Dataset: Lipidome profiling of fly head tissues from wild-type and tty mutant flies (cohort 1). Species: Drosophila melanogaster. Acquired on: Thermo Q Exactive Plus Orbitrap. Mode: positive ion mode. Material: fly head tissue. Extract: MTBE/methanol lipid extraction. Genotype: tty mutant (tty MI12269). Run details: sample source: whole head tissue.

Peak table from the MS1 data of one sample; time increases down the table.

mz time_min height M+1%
633.617 14.40 8.6e4 -
592.552 14.40 7.6e4 -
614.527 14.40 7.4e4 -
720.544 14.41 3.6e5 -
836.236 14.41 3.0e5 42
399.347 14.41 1.1e5 -
407.425 14.41 9.8e4 -
750.592 14.41 9.7e4 -
719.596 14.41 9.5e4 -
860.272 14.41 6.9e4 -
548.468 14.41 5.9e4 -
698.536 14.42 4.0e5 -
966.789 14.42 1.5e5 51
845.711 14.42 1.1e5 -
435.456 14.42 9.7e4 -
807.654 14.42 8.1e4 -
796.583 14.42 7.5e4 -
444.405 14.42 6.9e4 -
582.583 14.42 6.7e4 -
766.580 14.42 5.9e4 -
552.507 14.43 1.9e5 -
859.726 14.43 1.8e5 51
800.653 14.43 1.4e5 -
388.212 14.43 1.4e5 -
528.572 14.43 5.7e4 -
449.912 14.43 5.7e4 -
324.275 14.43 5.0e4 -
616.564 14.44 1.2e5 -
784.666 14.44 7.6e4 -
376.342 14.44 5.8e4 -
536.958 14.44 4.9e4 -
699.539 14.45 1.9e5 28
695.703 14.45 1.8e5 -
578.578 14.45 1.3e5 -
588.547 14.45 1.2e5 -
542.588 14.45 1.2e5 -
591.496 14.45 9.9e4 -
748.641 14.45 9.7e4 -
956.577 14.45 9.6e4 -
369.352 14.45 4.9e4 -
551.504 14.46 4.0e5 -
866.745 14.46 1.9e5 -
768.634 14.46 1.4e5 -
930.753 14.46 1.4e5 -
557.607 14.46 1.2e5 -
700.609 14.46 9.8e4 -
957.580 14.46 9.3e4 -
782.594 14.46 8.8e4 -
644.610 14.46 8.7e4 -
721.594 14.46 8.4e4 -
316.321 14.46 6.4e4 -
367.394 14.46 5.7e4 -
495.441 14.46 5.5e4 -
750.624 14.47 1.5e5 47
738.625 14.47 1.1e5 69
681.687 14.47 1.9e5 57
617.568 14.47 1.1e5 -
696.707 14.47 9.6e4 -
379.336 14.47 7.1e4 -
648.629 14.47 5.0e4 -
577.575 14.48 4.2e5 -
556.603 14.48 2.9e5 -
460.363 14.48 2.3e5 -
747.638 14.48 1.4e5 -
992.805 14.48 1.2e5 70
337.105 14.48 7.4e4 -
724.552 14.48 7.3e4 -
332.280 14.48 6.4e4 -
736.576 14.48 6.3e4 -
550.629 14.48 5.7e4 -
459.424 14.48 5.1e4 -
360.181 14.49 2.6e5 -
676.551 14.49 1.3e5 -
393.409 14.49 1.0e5 -
712.609 14.49 9.9e4 -
728.641 14.49 9.7e4 -
425.342 14.49 5.3e4 -
638.536 14.50 4.6e5 51
388.342 14.50 2.3e5 -
329.005 14.50 1.6e5 -
683.638 14.50 1.5e5 -
538.556 14.50 1.4e5 -
579.526 14.50 1.3e5 -
867.749 14.50 1.2e5 -
365.136 14.50 1.1e5 -
363.228 14.50 1.0e5 -
325.274 14.50 8.1e4 -
353.269 14.51 1.7e5 -
784.656 14.51 1.1e5 -
613.462 14.51 7.9e4 -
589.520 14.51 6.6e4 -
379.394 14.51 6.5e4 -
400.254 14.51 4.8e4 -
596.534 14.52 3.0e5 28
842.663 14.52 2.5e5 53
931.757 14.52 8.8e4 -
667.562 14.52 8.5e4 -
570.583 14.52 7.6e4 -
928.737 14.52 6.6e4 -
353.175 14.52 5.3e4 -
343.154 14.53 5.0e5 28
631.491 14.53 4.0e5 48
800.616 14.53 3.8e5 60
332.149 14.53 1.9e5 -
956.769 14.53 1.8e5 -
507.514 14.53 1.2e5 -
728.603 14.53 1.1e5 -
696.578 14.53 1.1e5 -
493.498 14.53 9.9e4 -
698.621 14.53 8.0e4 -
361.184 14.53 7.2e4 -
322.186 14.53 7.1e4 -
893.764 14.53 6.3e4 -
745.594 14.53 5.6e4 -
596.599 14.53 3.7e5 43
696.650 14.53 1.4e5 43
464.374 14.53 8.5e4 -
969.808 14.53 8.4e4 -
435.315 14.53 6.3e4 -
647.465 14.53 6.1e4 -
682.635 14.54 2.5e5 -
711.633 14.54 2.1e5 25
355.284 14.54 9.7e4 -
327.253 14.54 7.4e4 -
794.651 14.54 7.2e4 -
789.898 14.54 7.0e4 -
392.264 14.54 6.7e4 -
554.588 14.54 6.1e4 -
510.525 14.54 6.1e4 -
389.346 14.54 5.9e4 -
507.424 14.54 5.6e4 -
694.635 14.54 5.6e4 -
804.671 14.54 5.3e4 -
352.306 14.54 4.8e4 -
910.256 14.55 2.2e5 42
643.527 14.55 2.1e5 -
764.640 14.55 1.6e5 -
809.670 14.55 1.6e5 -
416.374 14.55 1.3e5 -
957.772 14.55 1.2e5 -
552.572 14.55 1.1e5 -
796.612 14.55 1.1e5 -
607.531 14.55 7.6e4 -
521.530 14.55 7.3e4 -
524.541 14.55 7.1e4 -
776.639 14.55 6.7e4 -
539.560 14.55 5.7e4 -
710.630 14.57 4.7e5 -
726.625 14.57 3.2e5 51
600.557 14.57 2.9e5 49
784.622 14.57 2.8e5 51
730.542 14.57 2.6e5 -
968.805 14.57 1.2e5 -
565.519 14.57 9.8e4 -
708.650 14.57 8.9e4 -
547.473 14.58 2.6e5 43
650.572 14.58 1.3e5 46
432.332 14.58 1.2e5 -
892.760 14.58 1.0e5 -
788.895 14.58 9.8e4 -
656.574 14.58 9.8e4 -
644.531 14.58 9.7e4 -
534.324 14.58 9.6e4 -
820.666 14.58 8.1e4 -
697.581 14.58 5.6e4 -
982.784 14.59 1.6e5 77
621.546 14.59 1.4e5 -
381.300 14.59 8.5e4 -
720.457 14.59 7.1e4 -
461.367 14.59 6.8e4 -
449.912 14.59 6.8e4 -
681.707 14.59 6.2e4 -
534.887 14.59 4.9e4 -
808.666 14.59 2.8e5 -
420.296 14.59 5.9e4 -
651.399 14.60 5.1e5 65
603.536 14.60 2.7e5 41
666.604 14.60 2.3e5 -
664.551 14.60 1.4e5 52
331.284 14.60 1.0e5 -
846.681 14.60 7.3e4 -
366.264 14.60 6.9e4 -
450.333 14.60 5.9e4 -
531.890 14.60 5.4e4 -
994.821 14.61 1.5e5 -
680.703 14.61 1.3e5 -
520.509 14.61 1.3e5 -
694.719 14.61 1.1e5 -
550.629 14.61 7.8e4 -
749.482 14.61 7.4e4 -
640.624 14.61 6.9e4 -
306.264 14.61 6.8e4 -
692.655 14.61 6.7e4 -
564.989 14.61 5.5e4 -
462.431 14.61 5.4e4 -
547.337 14.61 4.8e4 -
448.350 14.62 1.2e5 -
340.357 14.62 4.8e4 -
614.536 14.63 3.0e5 47
657.507 14.63 1.5e5 -
